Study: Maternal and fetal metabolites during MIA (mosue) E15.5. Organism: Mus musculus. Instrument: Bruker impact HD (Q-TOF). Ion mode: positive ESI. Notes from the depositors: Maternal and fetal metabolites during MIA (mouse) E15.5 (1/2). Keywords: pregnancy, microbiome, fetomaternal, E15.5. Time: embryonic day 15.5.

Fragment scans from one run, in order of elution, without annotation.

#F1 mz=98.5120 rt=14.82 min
96.0095 Th, 100 / 87.0036 Th, 99
97.0110 Th, 13 / 88.0048 Th, 9
86.0063 Th, 7 / 90.9474 Th, 5
88.0236 Th, 5 / 78.0003 Th, 4
95.0113 Th, 4 / 95.9844 Th, 2
76.9989 Th, 2 / 89.0006 Th, 2
95.0286 Th, 2

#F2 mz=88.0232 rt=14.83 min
86.0053 Th, 100 / 86.0271 Th, 19
84.0167 Th, 15 / 85.0045 Th, 11

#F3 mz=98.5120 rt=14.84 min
96.0091 Th, 100 / 87.0039 Th, 92
97.0098 Th, 10 / 86.0050 Th, 6
95.0110 Th, 5 / 88.0266 Th, 3
90.9462 Th, 3 / 77.9926 Th, 2
87.0749 Th, 2 / 86.9196 Th, 2
89.0073 Th, 2 / 82.9788 Th, 1
76.9979 Th, 1

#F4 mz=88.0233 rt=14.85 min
86.0054 Th, 100 / 77.0019 Th, 41
78.0001 Th, 27 / 85.0846 Th, 27

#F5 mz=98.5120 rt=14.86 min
96.0088 Th, 100 / 87.0041 Th, 100
86.0066 Th, 9 / 77.9992 Th, 9
97.0093 Th, 6 / 95.0101 Th, 4
82.9961 Th, 2 / 90.9459 Th, 2
88.0030 Th, 2 / 95.0355 Th, 1

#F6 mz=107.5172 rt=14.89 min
93.0194 Th, 100 / 87.0041 Th, 72
96.0108 Th, 61 / 86.0060 Th, 54
105.0285 Th, 16 / 97.9530 Th, 16
84.0167 Th, 13 / 89.9377 Th, 12
88.9506 Th, 12 / 105.0098 Th, 11
106.0121 Th, 9 / 91.9448 Th, 7

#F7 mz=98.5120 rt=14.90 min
96.0094 Th, 100 / 87.0044 Th, 91
86.0067 Th, 12 / 77.9990 Th, 8
95.0114 Th, 8 / 90.9472 Th, 5
97.0106 Th, 3 / 86.9742 Th, 1
77.0016 Th, 1 / 88.0070 Th, 1
88.9518 Th, 1

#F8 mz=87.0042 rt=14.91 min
87.0043 Th, 100 / 86.0072 Th, 11
86.0977 Th, 4

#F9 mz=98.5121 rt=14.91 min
96.0093 Th, 100 / 87.0041 Th, 85
77.9989 Th, 8 / 86.0056 Th, 7
95.0109 Th, 6 / 90.9481 Th, 5
97.0103 Th, 3 / 88.0060 Th, 1

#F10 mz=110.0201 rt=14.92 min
87.0041 Th, 100 / 96.0093 Th, 67
99.0134 Th, 38 / 105.0143 Th, 8
86.0069 Th, 8 / 77.9987 Th, 7
95.0119 Th, 6 / 108.0188 Th, 6
90.9463 Th, 5 / 98.0147 Th, 4
99.9482 Th, 4 / 110.0203 Th, 2
90.0078 Th, 2 / 88.0064 Th, 1
107.0204 Th, 1 / 97.0082 Th, 1

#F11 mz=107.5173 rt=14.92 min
93.0200 Th, 100 / 96.0104 Th, 48
95.0122 Th, 29 / 105.0294 Th, 24
79.0211 Th, 21 / 86.0070 Th, 21
84.0165 Th, 18 / 105.9954 Th, 14
87.0040 Th, 13 / 88.9508 Th, 12
90.9477 Th, 11 / 102.0228 Th, 9

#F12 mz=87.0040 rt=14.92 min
87.0047 Th, 100 / 84.0131 Th, 17

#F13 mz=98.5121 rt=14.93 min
96.0094 Th, 100 / 87.0043 Th, 92
86.0069 Th, 7 / 95.0112 Th, 6
77.9996 Th, 6 / 90.9471 Th, 4
97.0114 Th, 2 / 88.9538 Th, 1
90.0089 Th, 1

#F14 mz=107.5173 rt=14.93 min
93.0200 Th, 100 / 95.0107 Th, 58
86.0070 Th, 57 / 105.0150 Th, 30
81.0213 Th, 19 / 106.0026 Th, 18
87.0028 Th, 16 / 105.9392 Th, 16
84.0153 Th, 14 / 96.0082 Th, 14
82.9796 Th, 12 / 90.9459 Th, 11
89.9644 Th, 10 / 102.0223 Th, 9
85.0297 Th, 7

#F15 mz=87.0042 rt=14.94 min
87.0038 Th, 100 / 87.0564 Th, 16
87.5024 Th, 12

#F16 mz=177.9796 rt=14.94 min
152.9668 Th, 100 / 134.9553 Th, 60
149.0109 Th, 51 / 177.9803 Th, 44
167.0218 Th, 42 / 114.9720 Th, 40
168.9628 Th, 38 / 155.9739 Th, 33
119.0495 Th, 30 / 158.9626 Th, 29
131.0019 Th, 21 / 115.9837 Th, 20
144.9815 Th, 18 / 131.9705 Th, 18
153.9534 Th, 17 / 146.9586 Th, 16
89.9392 Th, 15 / 100.9896 Th, 15
145.9418 Th, 15 / 84.9581 Th, 14
119.0023 Th, 13 / 159.9704 Th, 13
146.9918 Th, 13 / 141.9600 Th, 13
172.9760 Th, 12 / 88.9523 Th, 12
125.9840 Th, 11 / 129.9865 Th, 11

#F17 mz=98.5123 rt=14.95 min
87.0043 Th, 100 / 96.0095 Th, 48
77.9989 Th, 9 / 90.9476 Th, 6
86.0069 Th, 4 / 97.0098 Th, 4
95.0114 Th, 2 / 88.0045 Th, 2

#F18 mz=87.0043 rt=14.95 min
87.0043 Th, 100 / 84.9596 Th, 6
77.9998 Th, 6 / 74.9383 Th, 1
79.0193 Th, 1 / 81.9358 Th, 1

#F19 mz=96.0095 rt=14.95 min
87.0040 Th, 100 / 96.0101 Th, 80
86.0060 Th, 45 / 90.9479 Th, 18
93.0179 Th, 11 / 77.9990 Th, 10
85.0077 Th, 5 / 81.9375 Th, 4
92.0446 Th, 4 / 91.9202 Th, 3
87.0854 Th, 3 / 88.0067 Th, 3
84.0146 Th, 3 / 91.0025 Th, 3

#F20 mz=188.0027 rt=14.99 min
181.9497 Th, 100 / 163.9396 Th, 86
164.9846 Th, 50 / 118.9426 Th, 49
131.9766 Th, 42 / 119.9749 Th, 37
135.9458 Th, 37 / 146.9606 Th, 32
163.9654 Th, 31 / 114.9724 Th, 27
136.9525 Th, 26 / 113.9665 Th, 25
90.9475 Th, 25 / 159.9678 Th, 24
153.9569 Th, 20 / 105.9312 Th, 17
118.9632 Th, 15 / 121.9682 Th, 15
97.9671 Th, 15 / 128.9497 Th, 15
145.9566 Th, 14 / 116.9642 Th, 13
159.0074 Th, 13 / 119.9535 Th, 13
129.9536 Th, 12 / 185.9286 Th, 12
144.9800 Th, 11 / 154.9645 Th, 11

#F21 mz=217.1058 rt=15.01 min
217.1055 Th, 100 / 215.0952 Th, 23
176.9731 Th, 14 / 196.9576 Th, 9
113.9631 Th, 8 / 149.0145 Th, 8
149.9876 Th, 7 / 195.0183 Th, 7
134.9551 Th, 6 / 155.9730 Th, 6
178.9415 Th, 6 / 150.9451 Th, 6
177.0059 Th, 5 / 136.1132 Th, 5
173.9828 Th, 5 / 158.9699 Th, 5
213.8820 Th, 5 / 90.9479 Th, 4
171.9436 Th, 4 / 79.0223 Th, 4
90.9040 Th, 4 / 176.9540 Th, 4
184.9353 Th, 4 / 153.0090 Th, 4
88.9530 Th, 3 / 151.1077 Th, 3
111.8689 Th, 3 / 170.8705 Th, 3

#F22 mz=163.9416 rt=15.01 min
84.9602 Th, 100 / 124.0876 Th, 20
119.9737 Th, 19 / 114.9667 Th, 16
117.9650 Th, 16 / 162.0093 Th, 16
138.9812 Th, 15 / 117.9417 Th, 14
102.9734 Th, 14 / 113.9644 Th, 12
84.9331 Th, 12 / 99.9682 Th, 11
143.9580 Th, 11 / 116.9694 Th, 10
142.9639 Th, 10 / 149.9771 Th, 10
125.9863 Th, 9 / 147.0775 Th, 9
150.0814 Th, 9 / 150.9704 Th, 9
153.9639 Th, 9 / 96.0697 Th, 9
156.9994 Th, 9 / 115.9759 Th, 8
125.9652 Th, 8 / 129.9591 Th, 8
135.9733 Th, 8 / 145.0097 Th, 8

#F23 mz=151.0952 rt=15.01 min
144.9844 Th, 100 / 126.9715 Th, 68
140.9492 Th, 33 / 90.9500 Th, 27
108.9555 Th, 20 / 141.9538 Th, 20
130.9681 Th, 20 / 146.9606 Th, 16
121.9651 Th, 16 / 134.9296 Th, 16
99.0237 Th, 15 / 136.9985 Th, 15
149.0117 Th, 15 / 126.9235 Th, 15
85.9400 Th, 14 / 119.0823 Th, 13
132.0044 Th, 13 / 100.9154 Th, 13
112.9882 Th, 13 / 139.0591 Th, 13
90.9020 Th, 12 / 93.0196 Th, 12
146.9156 Th, 12 / 96.9216 Th, 11
140.0087 Th, 11 / 104.9638 Th, 11
116.9727 Th, 11 / 130.9879 Th, 11

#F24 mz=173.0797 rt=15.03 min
173.0788 Th, 100 / 150.0136 Th, 35
90.9028 Th, 32 / 92.9000 Th, 25
131.9292 Th, 20 / 130.0111 Th, 19
130.9647 Th, 17 / 112.9588 Th, 17
171.0689 Th, 17 / 155.9733 Th, 16
131.9727 Th, 15 / 90.9487 Th, 14
148.0110 Th, 14 / 129.9554 Th, 14
84.9629 Th, 14 / 74.9331 Th, 13
89.9374 Th, 13 / 102.9674 Th, 13
148.9830 Th, 13 / 121.0094 Th, 12
159.9710 Th, 12 / 167.9451 Th, 11
168.9670 Th, 11 / 142.9545 Th, 11
101.9549 Th, 11 / 166.0330 Th, 11
150.9743 Th, 10 / 161.9694 Th, 10
